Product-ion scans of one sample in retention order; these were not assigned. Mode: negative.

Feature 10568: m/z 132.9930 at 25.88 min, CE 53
strong (>30%): 68.9958
medium (5-30%): 71.0139 75.0620 84.0552 115.0053

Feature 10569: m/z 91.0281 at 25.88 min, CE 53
strong (>30%): 61.5098 66.4495 68.0940 73.9667 74.2055

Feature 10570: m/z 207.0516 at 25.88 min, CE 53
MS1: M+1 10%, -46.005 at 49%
strong (>30%): 61.9884 91.9932
medium (5-30%): 61.9915 91.9879

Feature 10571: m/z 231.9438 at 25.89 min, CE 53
strong (>30%): 61.9883
medium (5-30%): 91.9896 99.9267
weak (<5%): 172.8688 191.8553

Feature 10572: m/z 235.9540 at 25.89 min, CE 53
strong (>30%): 61.9883
medium (5-30%): 58.6583 65.8252 71.5084 85.6733 91.9892 92.1439

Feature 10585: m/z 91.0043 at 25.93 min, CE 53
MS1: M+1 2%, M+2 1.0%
strong (>30%): 52.3078

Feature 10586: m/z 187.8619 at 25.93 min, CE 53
strong (>30%): 61.9883 141.8694 159.8800
medium (5-30%): 187.8621

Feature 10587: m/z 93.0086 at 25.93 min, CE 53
strong (>30%): 65.0146 65.9986 93.0106

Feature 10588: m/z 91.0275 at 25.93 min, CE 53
strong (>30%): 59.2804 60.9953 70.2618 71.0864 74.3994 78.0268 82.2215

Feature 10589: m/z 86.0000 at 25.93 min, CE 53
strong (>30%): 86.0003
medium (5-30%): 50.8202 61.6458 62.1655 65.2271 84.0054

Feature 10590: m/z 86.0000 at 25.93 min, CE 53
strong (>30%): 50.3010 52.3619 65.5404 66.7966 72.8190

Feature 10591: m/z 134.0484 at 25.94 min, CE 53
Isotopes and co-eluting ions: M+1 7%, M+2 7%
strong (>30%): 107.0376 134.0486
medium (5-30%): 61.7906 64.5245 74.9780 75.4986 76.4766

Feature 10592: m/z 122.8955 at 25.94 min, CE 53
strong (>30%): 50.3974 50.9369 54.8030 56.7812 66.3018 73.7019 75.2096 78.3081 88.1253 91.9910 105.2569

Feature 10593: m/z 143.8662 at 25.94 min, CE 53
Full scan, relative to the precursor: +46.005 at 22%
strong (>30%): 60.6983 68.0242 73.0316

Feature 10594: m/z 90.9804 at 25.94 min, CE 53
strong (>30%): 51.9770 64.4655 71.4566 79.3319

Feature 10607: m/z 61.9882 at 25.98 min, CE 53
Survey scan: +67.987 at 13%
strong (>30%): 61.9883

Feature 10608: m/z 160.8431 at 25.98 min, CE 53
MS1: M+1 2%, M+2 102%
strong (>30%): 160.8434
weak (<5%): 90.9533 91.9904 144.0259

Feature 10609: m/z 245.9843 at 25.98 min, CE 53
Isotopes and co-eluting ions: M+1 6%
strong (>30%): 61.9883

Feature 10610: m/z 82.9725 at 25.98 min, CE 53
strong (>30%): 58.8404 70.3900 71.9516 79.7327

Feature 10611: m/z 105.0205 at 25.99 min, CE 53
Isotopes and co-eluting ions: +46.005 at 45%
strong (>30%): 59.0138
medium (5-30%): 53.4935 59.2860 65.0175 66.6826 69.6446 80.7810 82.6511 84.3765

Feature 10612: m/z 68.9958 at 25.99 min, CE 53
strong (>30%): 51.9035 57.0381 64.1591

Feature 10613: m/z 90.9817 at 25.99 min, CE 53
strong (>30%): 55.3346 56.7151 67.8941 85.4617

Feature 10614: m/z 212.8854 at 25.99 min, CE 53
strong (>30%): 61.9883 120.9005
medium (5-30%): 57.9756 91.9909 184.9026

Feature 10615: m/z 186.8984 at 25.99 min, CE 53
strong (>30%): 61.9884 122.8958
medium (5-30%): 186.8990
weak (<5%): 58.8905 96.9330 162.1171 176.2019

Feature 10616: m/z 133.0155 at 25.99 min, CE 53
strong (>30%): 68.9959
medium (5-30%): 59.9023 79.9674 91.9948 112.9878

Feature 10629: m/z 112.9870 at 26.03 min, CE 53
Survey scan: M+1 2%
strong (>30%): 68.9958
weak (<5%): 112.9869

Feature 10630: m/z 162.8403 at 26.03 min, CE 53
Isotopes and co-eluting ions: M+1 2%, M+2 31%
strong (>30%): 162.8405
medium (5-30%): 61.9884
weak (<5%): 91.9910 158.8574

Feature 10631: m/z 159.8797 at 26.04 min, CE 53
strong (>30%): 61.9883 141.8697 159.8801
medium (5-30%): 91.9916

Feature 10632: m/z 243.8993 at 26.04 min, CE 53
strong (>30%): 61.9883
medium (5-30%): 89.9267
weak (<5%): 91.9905 103.9213 135.1490 165.0179 198.0777

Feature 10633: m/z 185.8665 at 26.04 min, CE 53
strong (>30%): 61.9884 139.8742 157.8849
medium (5-30%): 57.9755 69.9887 135.8459

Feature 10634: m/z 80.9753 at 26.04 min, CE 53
strong (>30%): 50.2727 56.2895 60.4501 68.6405 68.7350 70.4446 74.2287

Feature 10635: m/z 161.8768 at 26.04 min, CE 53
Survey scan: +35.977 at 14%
strong (>30%): 143.8665 161.8774
medium (5-30%): 91.9921 114.8700

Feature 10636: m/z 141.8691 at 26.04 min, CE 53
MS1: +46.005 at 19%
strong (>30%): 87.9778 89.9468 91.9869 91.9922 98.0386 141.8689

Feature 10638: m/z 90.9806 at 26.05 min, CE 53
strong (>30%): 56.1110 63.2638 70.7381 73.8317 75.1119 79.8668 82.2591 82.8105

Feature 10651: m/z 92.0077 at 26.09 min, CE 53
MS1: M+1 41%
strong (>30%): 50.2390 51.6249 71.9310 80.5664 83.8973

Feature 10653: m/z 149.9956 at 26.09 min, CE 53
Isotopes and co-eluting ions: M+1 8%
strong (>30%): 64.9797 91.9913 124.0483 144.9387 149.9959

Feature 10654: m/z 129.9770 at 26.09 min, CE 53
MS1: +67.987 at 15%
strong (>30%): 61.9883
weak (<5%): 61.2568 64.2222 71.2382 76.7844 91.9905 103.3225

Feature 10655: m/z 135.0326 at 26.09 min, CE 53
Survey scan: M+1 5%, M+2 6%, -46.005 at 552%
strong (>30%): 65.0148 92.0263 135.0325
medium (5-30%): 57.0606 59.0026 66.0099 89.0255 91.9895

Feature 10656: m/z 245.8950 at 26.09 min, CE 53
strong (>30%): 61.9883

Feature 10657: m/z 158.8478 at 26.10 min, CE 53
strong (>30%): 91.9921 158.8482
medium (5-30%): 66.9796 104.8576

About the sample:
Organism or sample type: Mus musculus
MS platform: Thermo Q Exactive Orbitrap
Sample: treatment: vehicle (saline); time: 4 h after injection; material: duodenum intestinal content; sample source: Intestinal content; chromatography: HILIC; Merck SeQuant ZIC-HILIC (150 x 2.1 mm, 5 µm); treatment group: Vehicle
Data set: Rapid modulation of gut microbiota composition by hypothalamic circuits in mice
